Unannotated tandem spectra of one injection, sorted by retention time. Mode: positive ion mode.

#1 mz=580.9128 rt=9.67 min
BEGIN PEAKS
175.1317;100
233.1725;99
117.0920;81
389.2568;81
447.2922;47
505.3451;39
299.0616;35
521.3971;30
115.0759;29
313.1979;29
409.2646;27
157.1191;27
207.1292;23
507.3447;22
END PEAKS

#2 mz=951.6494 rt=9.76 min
BEGIN PEAKS
951.6618;100
158.1289;3
244.1249;3
294.2179;2
157.1212;2
449.2692;2
949.6202;2
166.0640;2
215.1607;2
229.1471;2
591.3242;2
133.0911;2
293.0692;2
949.6896;2
END PEAKS

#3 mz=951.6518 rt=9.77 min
BEGIN PEAKS
951.6632;100
685.4424;3
949.5211;2
115.0771;2
948.7517;2
289.0693;2
135.0286;2
302.1645;2
333.1729;2
538.2314;2
272.9492;1
293.1374;1
310.1230;1
97.0651;1
END PEAKS

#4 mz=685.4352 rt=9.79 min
BEGIN PEAKS
685.4401;100
497.2635;1
552.3409;1
553.3378;1
496.2776;1
440.2092;1
END PEAKS

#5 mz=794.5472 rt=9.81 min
BEGIN PEAKS
607.3934;100
551.3312;86
495.2655;77
663.4568;61
608.4005;46
552.3336;35
664.4600;33
496.2722;22
132.1029;21
439.2006;12
553.3369;11
665.4577;9
609.3931;7
136.0593;5
END PEAKS

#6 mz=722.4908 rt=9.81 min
BEGIN PEAKS
685.4361;100
551.3282;82
495.2643;79
607.3876;52
552.3292;26
663.4528;21
608.3937;21
496.2690;20
439.2016;17
664.4576;10
553.3370;7
686.4355;6
609.3982;5
END PEAKS

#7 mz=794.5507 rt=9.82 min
BEGIN PEAKS
551.3255;100
607.3884;93
495.2636;84
663.4504;66
608.3911;46
664.4566;33
552.3317;32
132.1025;29
496.2633;23
439.1992;13
665.4549;10
609.4016;9
553.3311;8
129.1038;5
END PEAKS

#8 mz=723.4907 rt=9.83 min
BEGIN PEAKS
685.4351;100
551.3275;47
495.2656;43
607.3906;36
686.4384;28
552.3306;18
663.4533;18
608.3938;15
496.2681;14
439.2013;8
664.4577;8
END PEAKS

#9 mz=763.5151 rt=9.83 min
BEGIN PEAKS
101.0724;100
102.0906;16
495.2674;15
551.3232;12
607.3896;12
98.0759;8
608.3914;7
552.3413;7
663.4545;7
497.2526;5
102.0712;5
496.2593;5
382.3100;4
104.0736;4
END PEAKS

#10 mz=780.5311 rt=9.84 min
BEGIN PEAKS
551.3381;100
607.4003;89
663.4612;61
495.2711;59
608.4030;31
664.4644;31
552.3401;31
496.2742;21
118.0873;11
665.4623;8
609.4033;8
439.2044;7
553.3378;7
116.0714;6
END PEAKS

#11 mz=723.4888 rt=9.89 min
BEGIN PEAKS
685.4355;100
551.3284;67
495.2657;58
607.3903;53
663.4541;28
686.4393;26
552.3318;24
608.3950;20
496.2688;19
664.4562;13
439.2020;9
553.3335;5
609.3974;5
END PEAKS

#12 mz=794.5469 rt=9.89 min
BEGIN PEAKS
551.3268;100
607.3896;93
495.2651;61
663.4516;60
608.3935;42
552.3290;34
664.4546;23
496.2684;20
132.1026;17
439.2020;12
609.3945;8
553.3372;7
665.4614;6
END PEAKS

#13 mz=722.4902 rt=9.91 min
BEGIN PEAKS
551.3277;100
685.4343;93
495.2640;93
607.3895;76
663.4526;39
552.3303;34
496.2675;29
608.3934;29
439.2033;19
664.4570;17
609.3969;7
553.3351;6
686.4414;5
665.4590;4
END PEAKS

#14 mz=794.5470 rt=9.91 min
BEGIN PEAKS
607.3925;100
551.3295;100
495.2671;69
663.4504;58
608.3928;38
552.3340;36
496.2696;24
664.4557;24
132.1020;23
609.3965;10
439.2065;9
665.4600;8
553.3364;7
END PEAKS

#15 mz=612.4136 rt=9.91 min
BEGIN PEAKS
612.4146;100
447.2943;29
233.1779;25
175.1316;21
331.2086;21
389.2592;20
117.0918;19
563.3770;16
115.0750;15
505.3352;14
186.1238;8
157.1231;7
314.2070;6
255.1571;6
END PEAKS

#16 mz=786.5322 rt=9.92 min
BEGIN PEAKS
124.0865;100
125.0823;23
551.3276;22
607.3917;19
495.2667;15
608.3930;10
663.4526;9
552.3342;8
496.2679;6
664.4577;5
END PEAKS

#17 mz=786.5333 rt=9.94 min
BEGIN PEAKS
124.0872;100
125.0826;26
551.3296;16
495.2646;13
607.3903;13
552.3299;8
608.3897;7
663.4532;7
496.2723;7
664.4607;5
END PEAKS

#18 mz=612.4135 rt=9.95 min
BEGIN PEAKS
612.4167;100
447.2982;32
313.1987;23
389.2499;20
117.0928;20
505.3362;20
175.1322;15
563.3792;15
233.1761;12
331.2089;12
371.2466;12
506.3425;8
229.1503;8
390.2501;8
END PEAKS

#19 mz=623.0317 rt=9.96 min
BEGIN PEAKS
623.0311;100
540.0049;91
477.9881;37
558.0154;33
475.9935;23
393.9701;21
455.9864;19
413.9779;14
415.9719;13
541.0069;12
331.9525;11
289.9428;7
457.9821;7
351.9599;6
END PEAKS

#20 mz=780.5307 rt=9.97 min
BEGIN PEAKS
551.3274;100
607.3876;84
495.2647;68
663.4523;62
608.3943;45
552.3299;42
664.4547;38
496.2666;24
118.0880;16
439.2026;12
609.3921;11
116.0715;11
665.4534;8
553.3295;8
END PEAKS

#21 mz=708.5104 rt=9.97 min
BEGIN PEAKS
495.2646;100
551.3272;86
607.3880;68
663.4528;46
496.2675;32
608.3928;30
552.3322;28
439.2069;20
664.4543;20
244.1283;17
609.3947;8
497.2740;7
553.3317;5
665.4596;4
END PEAKS

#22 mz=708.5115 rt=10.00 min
BEGIN PEAKS
495.2652;100
607.3892;83
551.3308;79
552.3297;43
663.4500;41
496.2675;40
608.3986;31
439.2068;22
664.4565;13
440.2064;9
244.1273;8
665.4567;7
609.3958;6
553.3414;6
END PEAKS

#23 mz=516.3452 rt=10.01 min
BEGIN PEAKS
516.3463;100
403.2054;26
157.1208;15
347.1413;15
459.2628;14
447.2858;9
213.0622;8
429.2796;8
197.0796;7
211.0584;7
371.2344;7
470.3032;6
115.0735;6
173.1352;6
END PEAKS

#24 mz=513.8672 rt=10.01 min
BEGIN PEAKS
157.1193;100
283.1218;73
158.1254;59
353.2162;56
487.3149;56
371.2347;51
173.1178;47
512.2068;44
233.1697;40
211.0648;40
429.2769;38
511.3845;38
352.1593;38
245.1145;35
END PEAKS

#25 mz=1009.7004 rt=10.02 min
BEGIN PEAKS
1009.7058;100
157.1205;14
607.3917;5
685.4398;5
175.1400;5
249.1228;5
350.1149;5
349.2116;4
342.1139;4
348.2254;4
287.1004;4
750.2759;4
END PEAKS

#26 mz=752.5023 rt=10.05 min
BEGIN PEAKS
607.3925;100
551.3302;88
495.2656;75
663.4530;43
552.3359;38
496.2693;35
608.3951;34
664.4513;27
439.2044;20
685.4387;14
553.3348;12
609.3998;11
686.4359;10
497.2703;9
END PEAKS

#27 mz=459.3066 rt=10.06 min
BEGIN PEAKS
459.3083;100
457.3497;34
457.3089;5
209.1672;3
243.1184;2
255.1671;2
399.3062;2
141.1388;2
322.1602;2
157.0044;2
267.2277;2
217.1958;2
123.0790;2
218.2009;2
END PEAKS

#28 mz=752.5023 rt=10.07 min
BEGIN PEAKS
551.3274;100
495.2656;90
607.3895;78
663.4523;38
552.3245;31
496.2689;29
608.3947;25
685.4321;19
664.4572;17
439.2054;16
686.4337;14
609.4164;6
123.1195;5
554.3422;5
END PEAKS

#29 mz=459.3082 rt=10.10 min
BEGIN PEAKS
459.3067;100
457.3497;55
135.1179;4
213.1226;2
END PEAKS

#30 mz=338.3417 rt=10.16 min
BEGIN PEAKS
224.1280;100
336.2527;44
225.1331;9
226.1310;9
293.1865;9
294.1679;8
312.0599;8
149.1324;6
336.1944;5
195.0896;5
119.0878;4
163.0048;4
254.1379;4
238.1067;4
END PEAKS

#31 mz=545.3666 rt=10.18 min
BEGIN PEAKS
545.3638;100
157.1235;8
185.0799;8
371.2400;5
527.3469;4
215.1656;4
429.2800;3
353.2255;3
490.3098;3
183.0649;2
487.3239;2
132.1046;2
99.0813;2
434.2574;2
END PEAKS

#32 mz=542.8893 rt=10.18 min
BEGIN PEAKS
157.1212;100
215.1644;39
371.2363;28
447.2896;24
429.2855;21
370.2561;16
264.1324;16
411.2724;16
487.3218;15
540.5322;15
505.3455;14
115.0801;14
259.1339;13
177.1298;12
END PEAKS

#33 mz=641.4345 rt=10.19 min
BEGIN PEAKS
641.4359;100
280.1544;66
117.0909;38
175.1334;31
389.2528;28
447.2909;25
233.1762;20
331.2099;20
477.3142;17
639.4293;17
448.2917;17
157.1216;15
283.2592;15
262.1410;15
END PEAKS

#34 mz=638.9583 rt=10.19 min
BEGIN PEAKS
389.2520;100
117.0918;76
280.1565;76
175.1321;69
447.2979;48
331.2104;46
233.1781;45
505.3375;43
291.2103;35
329.1993;27
563.3822;24
186.1228;23
637.4128;22
506.3377;21
END PEAKS

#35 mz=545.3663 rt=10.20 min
BEGIN PEAKS
545.3727;100
157.1230;6
371.2379;4
429.2876;3
543.3978;3
487.3195;2
177.0870;2
524.3409;2
177.1174;2
185.0768;1
215.1665;1
158.1288;1
447.3013;1
543.3191;1
END PEAKS

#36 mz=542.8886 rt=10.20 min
BEGIN PEAKS
157.1212;100
371.2429;53
115.0760;52
215.1611;34
429.2819;28
482.3822;25
540.5306;25
370.2602;22
311.2984;21
353.2263;19
505.3490;18
175.1302;17
488.3342;17
447.2838;16
END PEAKS

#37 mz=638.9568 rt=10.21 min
BEGIN PEAKS
389.2511;100
505.3373;81
280.1558;73
233.1741;60
117.0903;50
447.2888;48
175.1337;42
477.3243;38
298.1642;29
563.3768;28
390.2590;28
255.1617;27
186.1217;24
621.4163;23
END PEAKS

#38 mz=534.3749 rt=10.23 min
BEGIN PEAKS
157.1246;100
282.2754;95
299.3042;39
429.2834;35
115.0745;30
295.1872;28
371.2426;28
403.2056;24
215.1617;23
527.3455;20
487.3203;20
99.0818;20
469.3178;19
411.2718;19
END PEAKS

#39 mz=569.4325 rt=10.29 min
BEGIN PEAKS
363.2672;100
569.4323;76
157.1011;39
307.2049;35
219.1737;30
364.2707;27
251.1420;21
513.3682;10
163.1126;9
308.2121;8
282.2817;7
220.1804;6
252.1465;6
310.3057;5
END PEAKS

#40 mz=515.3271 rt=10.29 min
BEGIN PEAKS
403.2050;100
347.1431;90
291.0798;35
404.2094;20
459.2660;20
515.3233;12
460.2679;10
197.0356;9
292.0828;9
348.1432;8
215.0566;5
461.2682;5
95.0885;4
END PEAKS

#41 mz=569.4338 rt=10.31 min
BEGIN PEAKS
363.2671;100
569.4296;95
157.1000;79
307.2021;61
251.1394;44
219.1739;41
364.2692;31
283.2738;21
282.2759;17
513.3716;16
220.1767;16
163.1103;15
311.3087;15
308.2139;15
END PEAKS

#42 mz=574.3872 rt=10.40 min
BEGIN PEAKS
574.3858;100
157.1228;19
241.0718;9
572.0461;7
371.2348;6
429.2909;6
273.2054;5
447.2981;4
211.1486;4
193.1429;4
229.1590;4
545.3594;4
425.3233;4
174.0636;3
END PEAKS

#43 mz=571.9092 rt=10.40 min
BEGIN PEAKS
157.1211;100
215.1628;54
429.2788;32
115.0799;23
371.2355;23
411.2647;22
311.2943;20
99.0818;19
363.2647;19
527.3596;19
568.5641;18
158.1278;16
569.4351;16
569.5758;16
END PEAKS

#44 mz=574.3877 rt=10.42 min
BEGIN PEAKS
574.3865;100
157.1229;10
215.1644;5
371.2374;4
353.2257;2
241.0717;2
429.2814;2
572.0281;1
487.3219;1
115.0756;1
229.1635;1
563.3759;1
546.3719;1
121.1036;1
END PEAKS

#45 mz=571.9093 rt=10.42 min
BEGIN PEAKS
157.1223;100
215.1653;42
371.2417;33
429.2797;30
273.2072;23
115.0760;16
569.5695;16
569.4290;16
447.2979;15
175.1301;14
568.5551;13
158.1264;11
353.2314;11
563.3807;11
END PEAKS

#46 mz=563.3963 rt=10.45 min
BEGIN PEAKS
157.1213;100
310.3094;93
560.5187;78
282.2785;72
299.3051;63
561.5252;55
429.2761;47
327.3371;43
215.1620;39
311.3107;37
281.2936;36
371.2408;28
561.4037;28
115.0762;28
END PEAKS

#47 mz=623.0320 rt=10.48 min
BEGIN PEAKS
540.0060;100
623.0325;92
477.9889;34
558.0168;30
393.9700;21
475.9931;19
455.9883;16
415.9721;14
413.9766;11
541.0074;11
331.9537;11
351.9597;7
289.9428;6
353.9572;6
END PEAKS

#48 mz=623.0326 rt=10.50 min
BEGIN PEAKS
540.0062;100
623.0307;99
477.9883;35
558.0170;32
455.9883;21
393.9706;20
475.9926;19
415.9719;14
541.0084;13
413.9778;12
331.9522;11
289.9452;7
351.9597;7
457.9854;6
END PEAKS

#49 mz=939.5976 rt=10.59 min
BEGIN PEAKS
939.5974;100
415.1744;6
528.3054;5
471.2391;4
472.2409;4
527.3104;3
676.3608;3
582.2375;3
416.1758;3
529.2974;2
564.2283;2
637.3109;2
661.4188;2
581.2638;2
END PEAKS

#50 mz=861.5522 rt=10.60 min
BEGIN PEAKS
415.1750;100
527.3009;78
471.2376;70
528.3051;27
472.2455;26
416.1801;23
563.2250;19
581.2349;10
163.1114;8
149.0592;8
619.2810;8
582.2491;7
732.4128;7
675.3474;7
END PEAKS

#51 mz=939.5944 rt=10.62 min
BEGIN PEAKS
939.5941;100
528.3041;7
527.3109;5
415.1717;4
471.2535;3
563.2343;3
581.2418;3
472.2342;3
564.2339;3
937.5700;3
639.4247;3
219.1789;3
529.3126;2
661.4077;2
END PEAKS

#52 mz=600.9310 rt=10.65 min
BEGIN PEAKS
157.1237;100
215.1607;40
371.2421;19
273.2068;18
487.3266;18
175.1321;17
117.0921;16
429.2889;16
115.0733;15
527.3599;14
291.2242;13
158.1272;13
353.2254;12
255.1568;12
END PEAKS

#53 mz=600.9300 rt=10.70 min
BEGIN PEAKS
157.1219;100
215.1643;24
429.2833;15
117.0920;12
371.2411;12
99.0812;11
206.1376;11
545.3696;11
233.1717;10
487.3186;10
177.1212;9
175.1308;9
273.2026;8
115.0734;8
END PEAKS

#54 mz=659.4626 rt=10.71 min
BEGIN PEAKS
659.4563;100
132.1015;30
551.3297;21
334.1212;17
547.3371;16
495.2625;14
599.4384;14
417.2655;14
333.1401;11
445.2694;11
465.3315;11
269.1550;10
245.1153;9
600.4442;9
END PEAKS

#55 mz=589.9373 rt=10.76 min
BEGIN PEAKS
213.0766;100
587.5514;81
157.1221;78
310.3103;27
587.4347;22
586.4251;20
533.3928;20
215.1634;18
487.3202;16
429.2828;13
481.2779;13
195.0662;13
229.0716;10
353.2347;10
END PEAKS

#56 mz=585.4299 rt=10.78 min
BEGIN PEAKS
585.4277;100
219.1734;54
305.1905;35
282.2807;31
213.0770;31
558.0195;20
511.3556;13
193.0482;13
212.1271;12
249.1232;11
220.1782;10
211.0585;9
321.1829;8
475.9861;8
END PEAKS

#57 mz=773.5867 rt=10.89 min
BEGIN PEAKS
773.5856;100
219.1750;61
299.0572;9
220.1823;7
509.3587;6
659.4424;6
201.1653;5
511.3665;5
155.1057;5
197.0707;4
387.2015;4
205.1497;4
365.2237;4
533.2108;4
END PEAKS

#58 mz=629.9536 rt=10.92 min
BEGIN PEAKS
157.1220;100
233.1737;30
371.2389;17
353.2246;16
115.0749;14
158.1258;14
487.3266;14
175.1340;13
469.3142;11
447.2909;11
215.1642;11
627.4462;10
282.2821;10
117.0899;10
END PEAKS

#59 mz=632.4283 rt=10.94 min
BEGIN PEAKS
632.4295;100
157.1221;22
115.0769;8
215.1623;7
371.2420;7
429.2762;5
487.3159;4
158.1234;3
545.3737;3
621.4326;3
99.0796;3
177.1201;2
354.2290;2
255.1585;2
END PEAKS

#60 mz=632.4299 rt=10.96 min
BEGIN PEAKS
632.4300;100
157.1227;9
215.1618;5
371.2431;4
429.2841;3
158.1248;2
206.1418;2
353.2245;2
527.3539;1
313.2013;1
469.3070;1
264.1833;1
621.4192;1
412.2718;1
END PEAKS

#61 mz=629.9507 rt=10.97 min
BEGIN PEAKS
157.1228;100
215.1641;33
429.2840;25
371.2397;18
177.1190;12
273.2073;11
206.1395;9
233.1758;9
469.3159;8
99.0847;8
115.0736;8
621.4210;7
313.2053;7
158.1243;6
END PEAKS

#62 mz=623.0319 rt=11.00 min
BEGIN PEAKS
623.0308;100
540.0049;93
477.9883;34
558.0168;27
393.9704;21
415.9730;21
455.9885;20
475.9940;20
541.0108;13
413.9794;12
331.9514;11
351.9590;9
289.9433;7
457.9825;7
END PEAKS

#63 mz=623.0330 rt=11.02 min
BEGIN PEAKS
623.0338;100
540.0059;84
477.9902;46
558.0176;34
393.9702;27
475.9951;19
455.9874;14
413.9807;13
541.0070;12
415.9735;10
331.9533;10
351.9626;8
457.9851;8
478.9875;6
END PEAKS

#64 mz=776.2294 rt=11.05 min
BEGIN PEAKS
355.0688;100
223.0644;62
299.0615;48
356.0714;47
371.0996;46
359.0265;37
225.0461;31
357.0673;27
167.0561;18
360.0272;16
300.0664;16
373.0804;14
285.0085;14
149.0449;14
END PEAKS

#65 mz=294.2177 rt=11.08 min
BEGIN PEAKS
249.1581;100
294.2197;51
125.0720;38
247.1440;36
221.1633;32
250.1600;20
137.0715;19
237.1240;17
219.1492;16
222.1641;15
193.1303;10
162.0966;10
138.0728;9
247.0709;9
END PEAKS

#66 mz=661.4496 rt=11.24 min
BEGIN PEAKS
661.4490;100
157.1219;26
215.1638;10
487.3232;6
177.1166;6
429.2810;6
115.0768;5
244.1315;5
488.3275;5
371.2332;4
659.4329;4
659.5019;4
98.0701;4
527.3530;3
END PEAKS

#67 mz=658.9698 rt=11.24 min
BEGIN PEAKS
157.1227;100
215.1649;64
206.1420;16
177.1168;16
487.3283;15
255.1539;15
371.2342;14
429.2834;14
295.1935;14
175.1371;14
264.1802;13
545.3607;11
105.0770;11
137.0603;11
END PEAKS

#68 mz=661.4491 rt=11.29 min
BEGIN PEAKS
661.4494;100
157.1221;7
215.1628;4
429.2798;3
371.2420;3
659.5094;2
115.0742;2
177.1166;1
353.2298;1
411.2702;1
295.1895;1
469.3192;1
487.3265;1
585.4099;1
END PEAKS

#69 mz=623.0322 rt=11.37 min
BEGIN PEAKS
540.0068;100
623.0316;88
477.9869;32
393.9701;24
558.0165;23
475.9931;22
415.9701;19
413.9785;18
455.9879;14
541.0092;12
331.9554;9
351.9613;8
391.9758;8
329.9583;8
END PEAKS

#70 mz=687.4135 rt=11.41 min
BEGIN PEAKS
687.4122;100
685.4330;16
223.0650;9
165.1344;5
685.2710;5
132.0908;5
592.3019;4
175.0276;4
515.3641;4
608.3046;4
417.1032;4
END PEAKS

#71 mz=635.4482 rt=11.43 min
BEGIN PEAKS
635.4442;100
633.4243;31
523.3263;23
411.1942;12
521.3132;11
283.2639;9
330.2448;8
505.3188;8
166.0813;7
306.1846;7
391.2684;6
524.3115;6
633.5590;6
307.2105;6
END PEAKS

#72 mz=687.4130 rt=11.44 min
BEGIN PEAKS
687.4138;100
685.4359;26
646.3762;8
193.1170;7
141.0759;5
645.3624;5
515.3681;4
223.0619;4
299.0558;4
321.1748;4
613.4668;4
132.1072;4
356.0750;4
283.2738;4
END PEAKS

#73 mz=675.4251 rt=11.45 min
BEGIN PEAKS
675.4191;100
229.1593;10
267.1156;7
263.1326;6
673.5055;5
476.9831;5
407.2306;5
357.2997;5
244.0353;5
END PEAKS

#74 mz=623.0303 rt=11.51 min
BEGIN PEAKS
540.0051;100
623.0290;87
477.9863;40
475.9975;33
558.0145;28
393.9660;22
415.9746;19
413.9769;16
289.9439;16
455.9979;15
541.0104;15
351.9581;14
287.9430;14
331.9529;11
END PEAKS

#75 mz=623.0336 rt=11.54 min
BEGIN PEAKS
540.0038;100
623.0324;81
477.9854;37
558.0171;32
475.9936;18
393.9721;18
455.9832;17
331.9540;16
125.9947;14
395.9749;13
413.9726;12
351.9566;11
329.9579;11
541.0065;9
END PEAKS

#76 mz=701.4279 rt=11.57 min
BEGIN PEAKS
701.4302;100
213.0141;3
576.2913;2
263.2057;2
589.2964;2
END PEAKS

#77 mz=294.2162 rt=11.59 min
BEGIN PEAKS
249.1588;100
247.1439;48
294.2169;40
137.0697;29
221.1679;24
237.1270;17
248.1513;16
250.1677;14
126.0740;10
162.0918;10
134.0940;9
219.1118;9
292.1979;9
193.1347;8
END PEAKS

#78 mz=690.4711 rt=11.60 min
BEGIN PEAKS
690.4709;100
157.1222;17
215.1632;16
429.2832;10
115.0722;9
371.2446;8
158.1213;7
430.2832;5
295.1863;5
505.3383;5
235.1650;4
249.1251;4
113.0556;4
621.5027;4
END PEAKS

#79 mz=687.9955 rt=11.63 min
BEGIN PEAKS
157.1215;100
215.1642;46
686.4340;33
206.1395;23
216.1714;21
99.0818;20
273.2080;20
429.2743;19
685.4312;19
233.1737;18
371.2351;17
264.1872;15
411.2591;14
175.1314;12
END PEAKS

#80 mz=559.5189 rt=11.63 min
BEGIN PEAKS
559.5167;100
151.0695;6
205.0748;5
173.0899;5
267.0863;5
259.0499;4
372.1374;4
END PEAKS

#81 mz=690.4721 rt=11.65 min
BEGIN PEAKS
690.4692;100
157.1232;16
206.1390;5
215.1658;4
487.3276;4
158.1300;4
371.2380;3
429.2850;3
687.4370;3
115.0749;2
353.2342;2
331.2517;2
233.1733;2
178.1239;2
END PEAKS

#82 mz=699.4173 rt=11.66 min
BEGIN PEAKS
699.4183;100
511.2658;13
439.2075;7
678.4232;6
568.3204;6
271.1094;5
157.1192;5
158.1256;5
551.3156;5
564.1927;5
164.0769;5
END PEAKS

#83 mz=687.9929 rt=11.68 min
BEGIN PEAKS
157.1241;100
215.1652;62
685.4369;45
115.0749;31
273.2077;28
177.1166;23
429.2802;23
233.1781;22
175.1372;19
216.1655;19
117.0902;18
353.2267;17
291.2189;16
411.2687;15
END PEAKS

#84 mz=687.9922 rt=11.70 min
BEGIN PEAKS
157.1230;100
685.4365;42
429.2826;35
215.1650;27
117.0924;27
686.4407;26
235.1608;16
206.1395;16
115.0710;15
175.1349;14
371.2422;14
177.1186;14
158.1250;14
527.3616;12
END PEAKS

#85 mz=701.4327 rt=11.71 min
BEGIN PEAKS
701.4271;100
699.4128;20
355.0695;4
389.1343;4
132.1022;4
367.1497;4
371.0989;4
359.0365;3
402.1012;3
END PEAKS

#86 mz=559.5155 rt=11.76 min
BEGIN PEAKS
559.5137;100
557.4390;61
557.5021;5
263.1635;4
267.1435;4
END PEAKS

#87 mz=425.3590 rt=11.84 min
BEGIN PEAKS
425.3604;100
423.1861;7
423.2283;6
183.0649;6
267.0105;6
423.3924;5
196.1131;5
195.1047;5
123.0398;5
248.1375;5
END PEAKS

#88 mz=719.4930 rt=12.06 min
BEGIN PEAKS
719.4951;100
157.1234;29
233.1758;9
215.1644;9
206.1406;6
429.2890;5
353.2475;4
295.1903;4
469.3273;4
487.3147;4
717.4260;3
717.5740;3
273.2119;3
677.9785;3
END PEAKS

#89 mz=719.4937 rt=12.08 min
BEGIN PEAKS
719.4902;100
157.1239;27
487.3264;12
216.1685;12
371.2410;11
429.2759;11
159.1380;8
99.0776;7
463.2926;5
273.1972;5
293.1986;5
552.5264;5
601.3974;5
123.0854;5
END PEAKS

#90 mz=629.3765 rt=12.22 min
BEGIN PEAKS
629.3764;100
225.0397;7
627.3563;7
142.0678;7
181.0884;6
175.1379;6
626.4586;6
351.1880;6
563.4472;6
192.0390;5
147.0076;5
585.5251;5
END PEAKS

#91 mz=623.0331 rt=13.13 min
BEGIN PEAKS
540.0068;100
623.0337;96
477.9908;39
558.0165;30
393.9711;27
475.9924;25
455.9881;22
415.9713;18
413.9747;15
541.0107;13
331.9534;12
351.9606;10
559.0199;7
289.9440;7
END PEAKS

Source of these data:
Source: Staphylococcus aureus
Acquired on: maXis
Study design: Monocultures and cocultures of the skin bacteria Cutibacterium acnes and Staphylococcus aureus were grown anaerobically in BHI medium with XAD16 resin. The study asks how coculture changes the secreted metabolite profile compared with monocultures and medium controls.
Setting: anaerobic
Treatment: monoculture
Medium: BHI with XAD16
Material: culture XAD16 extract
Method: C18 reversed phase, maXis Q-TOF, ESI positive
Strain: JE2
Extract: methanol-water (4:1)
Data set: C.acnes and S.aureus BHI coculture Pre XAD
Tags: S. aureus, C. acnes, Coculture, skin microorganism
